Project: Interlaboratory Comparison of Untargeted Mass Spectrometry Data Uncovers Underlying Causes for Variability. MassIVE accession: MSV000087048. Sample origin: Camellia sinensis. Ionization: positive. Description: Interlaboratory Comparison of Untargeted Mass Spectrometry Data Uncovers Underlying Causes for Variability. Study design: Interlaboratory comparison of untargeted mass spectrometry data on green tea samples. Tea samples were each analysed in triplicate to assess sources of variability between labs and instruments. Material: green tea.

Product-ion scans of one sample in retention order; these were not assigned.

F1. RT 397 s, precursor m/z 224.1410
79.054 5
93.070 31
94.074 3
100.113 4
101.950 17
102.926 3
119.049 3
121.065 25
122.068 4
137.964 3
143.956 3
165.055 100
166.058 12
182.963 2

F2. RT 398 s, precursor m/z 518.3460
86.096 2
104.108 66
105.111 4
184.074 100
185.077 7
258.112 4
500.313 27
501.314 7

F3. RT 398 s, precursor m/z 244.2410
62.060 82
63.063 4
71.087 7
83.086 4
85.101 17
95.087 12
109.103 14
116.952 4
124.086 15
183.175 18
226.215 38
227.202 100
228.201 6
228.214 3

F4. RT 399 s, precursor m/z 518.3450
104.108 82
105.110 3
184.074 100
185.063 3
185.075 6
258.113 9
261.213 3
262.225 4
335.261 10
336.253 3
500.281 3
500.314 26
501.317 15
502.319 3

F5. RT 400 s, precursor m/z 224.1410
58.066 4
79.056 12
93.070 43
94.074 9
99.971 3
100.114 5
101.951 22
121.065 35
137.966 3
138.970 5
142.978 8
143.119 4
165.055 100
166.060 13

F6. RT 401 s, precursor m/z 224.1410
79.055 11
93.070 33
94.075 2
100.113 3
101.950 18
109.110 3
119.048 6
121.065 27
122.069 2
137.965 3
165.055 100
166.059 9

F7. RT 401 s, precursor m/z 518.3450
86.098 5
104.108 67
105.111 4
106.049 8
184.075 100
185.072 8
260.051 6
261.225 5
335.260 25
336.261 12
415.212 3
481.177 7
500.309 37
501.320 7

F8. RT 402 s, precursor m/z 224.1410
60.080 3
79.054 7
93.070 27
100.112 3
101.950 19
119.046 4
121.066 23
122.070 3
165.055 100
166.060 8

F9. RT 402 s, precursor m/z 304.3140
91.055 50
136.110 10
137.061 32
139.039 13
212.237 100
213.244 15
217.052 4
293.074 7
293.093 5

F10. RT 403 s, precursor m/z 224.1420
58.066 3
79.054 6
93.071 33
94.073 6
99.968 3
100.114 7
101.950 23
102.926 3
121.065 24
122.071 2
137.968 2
165.055 100
166.059 12

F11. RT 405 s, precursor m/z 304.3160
91.054 36
139.037 13
181.048 5
212.238 100
213.242 18

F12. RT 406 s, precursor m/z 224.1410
79.053 7
91.053 3
93.070 25
94.071 3
100.112 5
101.951 17
121.065 28
122.072 4
137.964 2
142.974 2
165.055 100
166.052 3
166.062 11
182.961 3

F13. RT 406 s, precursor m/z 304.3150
72.045 9
91.055 49
137.061 5
139.038 9
145.106 5
163.074 6
164.082 5
166.984 4
170.057 5
177.094 9
212.238 100
213.241 10
223.050 8

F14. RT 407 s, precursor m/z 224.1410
58.065 5
60.079 4
79.054 8
91.056 3
93.070 35
94.072 3
99.970 3
101.949 22
109.099 3
119.049 3
121.066 32
165.054 100
166.058 7
182.961 3

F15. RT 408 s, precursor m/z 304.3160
91.055 41
128.064 6
137.060 38
139.037 24
145.064 14
163.068 6
177.092 72
178.093 5
185.057 5
212.239 100
213.246 8
223.976 5
259.053 6
287.209 6

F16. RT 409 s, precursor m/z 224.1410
79.054 7
83.088 3
93.071 31
94.073 3
100.113 6
101.951 20
121.065 22
122.068 3
137.967 3
138.968 4
142.977 2
165.055 100
166.058 8
182.960 3

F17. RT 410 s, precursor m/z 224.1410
79.054 7
91.053 3
93.070 30
94.073 4
99.968 3
101.950 13
119.050 4
121.065 28
122.069 4
142.980 3
165.055 100
166.060 11
167.060 3
182.963 2

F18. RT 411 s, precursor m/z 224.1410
60.079 3
79.054 6
91.054 3
93.070 27
94.073 4
100.112 4
101.951 17
119.049 4
121.066 25
122.071 4
138.974 3
142.978 3
165.055 100
166.060 8

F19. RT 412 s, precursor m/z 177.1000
56.965 9
72.939 3
80.974 3
98.962 100
98.986 27
112.075 8
116.972 7
119.050 5
136.936 3
137.061 7
137.965 6
139.988 13
145.066 8
149.023 11

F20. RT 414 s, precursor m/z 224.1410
79.054 8
91.055 5
93.070 39
94.075 3
99.969 3
100.112 3
101.951 15
102.928 3
119.047 5
121.065 37
122.068 3
142.977 4
165.056 100
166.058 13

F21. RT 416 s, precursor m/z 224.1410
58.065 2
60.080 3
79.054 13
93.071 45
94.074 4
100.112 3
101.951 16
102.926 4
119.053 2
121.065 31
141.936 3
165.056 100
166.058 14
207.030 3

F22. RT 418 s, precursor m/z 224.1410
79.055 7
91.053 3
93.071 31
94.074 6
100.113 4
101.950 21
119.050 5
121.065 32
122.068 3
143.118 3
165.055 100
166.059 7
182.964 4
207.032 7

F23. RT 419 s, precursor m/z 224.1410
58.066 3
79.053 10
91.055 3
93.070 28
98.961 2
100.112 6
101.950 16
119.048 2
121.066 36
122.069 3
142.977 3
165.055 100
166.061 10

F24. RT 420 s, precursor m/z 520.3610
86.098 2
184.074 100
185.077 7
337.273 11
502.323 3

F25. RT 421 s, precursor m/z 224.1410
58.065 3
79.053 7
91.057 3
93.070 32
94.074 3
101.951 13
102.925 3
119.051 4
121.065 26
137.964 3
165.056 100
166.058 8
182.961 3

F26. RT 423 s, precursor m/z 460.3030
139.040 12
140.040 5
263.231 4
315.125 4
337.114 100
338.119 19
339.105 4
339.125 3
355.126 10
356.131 2
378.121 4
378.142 12
379.134 3
407.209 4

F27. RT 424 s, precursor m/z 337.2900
67.055 25
69.071 21
81.071 34
83.085 27
95.085 24
96.088 15
97.101 16
111.082 18
123.117 17
125.027 12
133.102 12
161.134 15
299.161 100
300.158 17

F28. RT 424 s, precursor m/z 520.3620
86.097 2
104.108 62
105.111 4
184.074 100
184.113 3
185.077 6
258.110 3
337.274 2
502.329 26
503.332 8

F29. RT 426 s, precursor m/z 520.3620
104.108 62
105.111 4
184.074 100
184.113 4
185.077 6
258.110 3
337.273 2
502.329 27
503.332 7

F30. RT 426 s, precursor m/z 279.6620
81.071 26
86.097 20
104.110 22
112.991 56
149.035 100
162.947 20
184.073 76
192.957 34
197.924 37
201.050 44
240.092 33
240.104 31
241.105 44
271.145 33

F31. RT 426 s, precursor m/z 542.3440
86.097 6
104.107 43
105.110 2
146.983 3
483.247 100
484.251 25
485.249 4

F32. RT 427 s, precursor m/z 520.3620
86.097 2
104.108 58
105.110 4
184.074 100
185.077 5
258.109 3
337.275 3
502.330 26
503.332 9

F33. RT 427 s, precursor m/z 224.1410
58.066 2
60.082 2
79.054 12
91.054 4
93.070 28
94.075 4
100.113 3
101.949 12
119.047 3
121.066 29
122.063 2
137.965 3
165.055 100
166.060 10

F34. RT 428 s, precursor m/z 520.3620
104.107 66
105.111 5
184.074 100
185.077 7
258.107 2
337.273 3
502.328 25
503.332 8

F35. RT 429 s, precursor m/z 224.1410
58.064 3
79.053 10
91.055 4
93.070 37
94.074 4
100.112 7
101.950 14
119.047 3
121.065 27
137.965 3
138.971 3
165.055 100
166.058 11
182.961 4

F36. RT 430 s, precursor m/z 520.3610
86.097 4
104.108 61
105.113 3
184.074 100
185.077 7
258.111 3
337.270 4
502.330 28
503.326 8

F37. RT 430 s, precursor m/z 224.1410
58.067 3
60.080 5
79.055 9
91.055 4
93.070 34
100.112 5
101.950 13
119.051 3
121.065 31
122.066 4
141.934 4
165.055 100
166.058 7
166.069 3

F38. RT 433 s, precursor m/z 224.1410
58.065 5
79.055 7
91.051 3
93.070 29
100.113 4
101.951 11
119.049 5
121.065 31
122.066 4
165.055 100
166.059 10
180.179 3
182.963 3
207.033 2

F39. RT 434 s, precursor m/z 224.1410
58.067 2
60.080 3
79.054 8
93.070 28
94.075 4
99.968 2
100.113 4
101.950 13
119.049 5
121.065 27
122.072 3
143.118 2
165.055 100
166.058 8

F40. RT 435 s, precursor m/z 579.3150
95.086 4
109.101 4
151.148 3
155.011 52
245.227 14
263.237 40
264.241 10
317.054 7
317.069 13
319.262 4
337.273 100
338.277 25
425.288 7
561.287 13

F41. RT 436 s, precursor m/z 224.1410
58.066 4
60.081 3
79.055 8
93.070 34
94.072 3
100.111 4
101.951 17
119.049 2
121.065 25
122.071 2
137.963 4
165.055 100
166.058 10
182.963 3

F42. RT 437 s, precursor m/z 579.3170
95.087 4
109.101 3
137.133 3
155.011 55
245.226 15
246.228 3
263.238 31
264.240 7
317.063 23
337.274 100
338.275 19
425.298 7
561.280 13
562.288 5

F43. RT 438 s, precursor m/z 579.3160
95.086 3
149.131 3
151.150 6
155.011 49
245.227 18
263.238 35
264.242 9
317.064 19
337.274 100
338.277 27
407.277 4
425.290 8
561.286 10
562.286 4

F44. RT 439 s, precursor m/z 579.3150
95.085 4
155.011 49
156.012 4
243.026 4
245.226 18
263.236 35
264.242 9
317.064 18
337.274 100
338.277 26
339.282 5
417.237 4
425.294 4
561.286 12

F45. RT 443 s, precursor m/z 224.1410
79.055 11
91.056 5
93.070 37
100.112 4
101.951 15
119.050 2
121.064 25
122.069 3
138.969 3
142.978 3
165.055 100
166.058 10

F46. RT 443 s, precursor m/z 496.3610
86.097 2
104.108 63
105.111 4
184.074 100
185.077 7
258.109 4
313.273 3
478.329 28
479.333 7

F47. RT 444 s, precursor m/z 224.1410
58.065 3
60.082 3
79.054 6
93.071 28
99.969 3
100.112 2
101.951 10
119.049 4
121.065 32
138.969 3
165.055 100
166.060 6
182.961 2

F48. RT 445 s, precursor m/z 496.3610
86.098 2
104.108 60
105.110 3
184.074 100
185.077 6
258.110 3
313.275 3
478.330 27
479.334 7

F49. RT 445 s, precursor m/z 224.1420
58.065 3
60.083 5
79.055 6
91.057 4
93.070 36
94.075 4
95.087 3
99.972 4
100.113 3
101.952 17
119.049 5
121.066 31
165.056 100
166.059 12

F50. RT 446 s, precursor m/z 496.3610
104.107 58
105.109 5
184.074 100
185.077 8
258.111 2
313.270 3
478.329 28
479.333 9

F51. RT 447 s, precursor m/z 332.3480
91.055 45
240.269 100
241.271 15
252.884 9

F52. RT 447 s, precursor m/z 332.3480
58.066 6
91.054 57
240.270 100
241.273 19
252.880 10

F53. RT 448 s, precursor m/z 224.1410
58.066 2
79.055 8
91.054 4
93.071 26
99.972 4
100.110 3
101.951 12
119.048 6
121.065 25
122.069 3
165.056 100
166.060 11
182.962 4

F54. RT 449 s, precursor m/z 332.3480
91.055 46
234.867 5
240.269 100
241.275 21
252.883 13

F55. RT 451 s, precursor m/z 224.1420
79.055 8
93.071 35
94.073 4
99.969 6
100.112 5
101.950 16
119.049 5
121.065 26
137.966 3
138.972 3
141.940 3
165.056 100
166.057 9
167.062 2

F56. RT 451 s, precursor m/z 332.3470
91.054 47
240.268 100
241.273 24
252.881 23
291.132 12
291.145 6

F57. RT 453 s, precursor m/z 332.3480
91.054 45
240.269 100
241.271 24
252.883 17

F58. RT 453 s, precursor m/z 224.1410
58.064 5
60.080 3
79.055 6
93.070 36
94.074 5
99.970 3
100.112 5
101.950 12
121.065 36
122.068 3
138.961 3
165.055 100
166.059 12
182.963 2

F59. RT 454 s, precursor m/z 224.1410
60.080 4
79.055 8
91.053 3
93.070 30
99.970 4
100.113 5
101.950 16
119.050 4
121.065 35
122.068 3
141.936 3
165.055 100
166.057 8
182.964 4

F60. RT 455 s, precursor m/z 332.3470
91.054 45
123.042 5
135.079 10
234.874 5
240.269 100
240.298 6
241.273 23
252.880 27

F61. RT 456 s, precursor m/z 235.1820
57.069 10
135.115 6
136.930 4
138.069 18
154.904 11
156.898 4
175.927 4
177.920 8
179.107 100
180.111 8
195.088 32
195.931 28
197.929 14
219.212 4

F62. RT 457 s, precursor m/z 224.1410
58.066 4
79.054 6
93.070 32
94.074 3
100.112 3
101.950 19
101.967 2
119.050 4
121.058 9
121.066 28
122.069 4
143.959 3
165.056 100
166.057 13

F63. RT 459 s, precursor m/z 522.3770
104.107 63
105.110 5
184.074 100
185.077 7
258.110 3
339.288 3
504.344 28
505.347 9

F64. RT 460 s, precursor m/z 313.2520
83.086 27
95.085 37
109.100 23
136.932 86
137.059 31
163.075 100
177.089 58
187.109 42
234.906 57
239.238 22
268.264 29

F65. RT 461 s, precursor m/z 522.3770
86.096 2
104.108 62
105.111 4
184.074 100
185.078 7
258.111 3
339.289 3
504.345 28
505.349 7

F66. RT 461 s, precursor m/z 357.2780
236.860 100

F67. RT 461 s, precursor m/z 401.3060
129.056 19
283.266 100
284.266 35
297.299 25

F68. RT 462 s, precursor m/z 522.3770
104.107 52
105.109 4
184.073 100
185.076 8
258.110 3
339.289 5
504.344 23
505.348 9

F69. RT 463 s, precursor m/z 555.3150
109.030 3
109.101 3
155.011 69
239.236 17
240.235 4
313.273 100
314.277 25
315.275 3
317.066 16
393.238 23
394.245 4
401.289 15
537.281 10
538.286 3

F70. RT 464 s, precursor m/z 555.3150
109.101 3
155.011 67
239.237 15
240.243 5
313.274 100
314.277 21
315.282 4
317.062 10
393.241 25
394.244 3
401.292 7
402.297 3
537.278 8
538.286 4

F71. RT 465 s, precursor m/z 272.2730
62.061 100
83.086 8
85.100 10
95.087 10
109.102 11
123.115 6
193.134 10
193.904 7
211.201 9
211.216 6
212.209 6
254.250 36
255.231 98
256.234 33

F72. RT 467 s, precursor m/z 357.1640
88.023 53
106.051 100
138.931 33
154.939 35
179.066 44
203.169 34
236.856 36
282.226 45
297.262 35
316.926 36
317.175 37
317.206 60
319.225 65
355.014 42

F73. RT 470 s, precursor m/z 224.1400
58.064 7
79.055 13
93.070 45
94.072 2
99.970 2
101.949 11
105.033 13
120.052 2
121.066 28
122.066 2
147.043 3
165.055 100
166.058 9

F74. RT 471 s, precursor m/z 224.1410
60.082 4
77.043 4
79.055 9
93.070 37
94.072 5
100.112 5
101.951 7
105.034 4
119.047 5
121.065 40
122.071 4
165.055 100
166.057 13
182.962 4

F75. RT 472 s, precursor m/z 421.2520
146.982 30
203.045 11
221.053 13
221.064 6
321.144 100
322.146 18
323.150 3

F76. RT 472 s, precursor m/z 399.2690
55.054 3
57.069 5
83.086 14
98.985 5
101.096 22
125.003 3
143.011 13
199.073 100
200.077 7
243.098 4
299.162 52
300.166 8
357.146 9
358.148 4

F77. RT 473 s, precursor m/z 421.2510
146.982 35
203.045 8
221.056 16
321.143 100
322.145 13
341.173 11

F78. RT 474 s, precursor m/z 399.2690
57.068 4
83.086 11
98.986 7
101.097 31
143.012 9
199.073 100
200.078 5
283.267 10
296.293 5
299.162 55
311.299 7
357.147 38
358.148 13
359.150 6

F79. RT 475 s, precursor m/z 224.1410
58.064 3
79.055 8
83.088 2
91.054 4
93.070 26
94.072 2
100.112 5
101.949 9
119.048 3
121.065 26
137.966 2
165.055 100
166.057 15

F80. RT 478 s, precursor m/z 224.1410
58.065 4
60.080 5
79.054 4
91.056 3
93.071 34
94.075 3
99.968 7
100.113 3
101.951 8
121.065 23
165.055 100
166.061 6
167.062 4
182.965 3

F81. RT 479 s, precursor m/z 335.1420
69.071 63
81.070 76
83.084 42
91.057 49
95.086 83
107.082 39
109.102 82
121.101 70
175.149 37
234.859 36
234.877 44
252.882 100
263.237 54
321.317 42

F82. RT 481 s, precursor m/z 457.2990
83.086 25
101.060 11
111.045 34
129.055 76
141.091 14
147.066 16
211.133 100
212.136 15
229.143 73
230.148 11
329.231 13
339.180 18
357.189 7
439.269 16

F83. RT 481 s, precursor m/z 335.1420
67.053 42
81.070 100
83.085 68
95.085 91
109.096 33
109.105 48
119.085 32
121.103 30
133.105 30
147.119 37
212.231 38
252.876 94
255.043 33
263.231 55

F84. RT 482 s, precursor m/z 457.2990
83.086 26
101.060 12
111.045 36
129.055 88
141.091 14
147.065 14
211.133 100
212.136 14
229.144 80
230.148 12
329.231 13
339.179 18
357.190 9
439.270 20

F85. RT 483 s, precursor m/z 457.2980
83.087 28
111.045 23
120.967 14
129.054 73
139.040 86
147.066 21
195.005 15
211.133 100
212.137 15
229.142 68
329.232 25
337.274 55
439.227 17
439.267 19

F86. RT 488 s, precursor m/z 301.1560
91.054 60
100.111 46
137.061 100
139.042 22
153.128 21
164.931 25
165.977 33
203.088 20
212.238 58
223.110 29
229.042 19
240.241 22
285.169 18
285.223 23

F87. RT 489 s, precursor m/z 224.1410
79.054 6
88.074 5
91.054 2
93.070 31
99.970 5
100.115 4
101.951 8
119.047 6
121.065 45
138.974 2
144.141 3
165.055 100
166.062 11
182.963 3

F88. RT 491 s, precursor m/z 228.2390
88.074 37
88.081 36
101.966 100
102.088 43
116.110 36
135.039 29
140.108 47
141.091 29
146.975 33
150.033 31
174.139 31
175.148 29
189.113 26
189.937 57

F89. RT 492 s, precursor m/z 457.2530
120.967 42
129.054 10
139.041 38
195.003 47
211.135 12
229.144 14
287.235 10
337.274 100
338.275 27
359.260 38
377.265 32
378.271 10
439.222 73
440.220 23

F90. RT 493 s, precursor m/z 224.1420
58.065 2
60.080 3
77.040 3
79.056 7
93.071 29
99.973 3
100.114 2
101.950 10
119.051 3
121.065 31
143.122 2
165.055 100
166.058 12
182.964 2

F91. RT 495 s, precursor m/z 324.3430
284.293 100
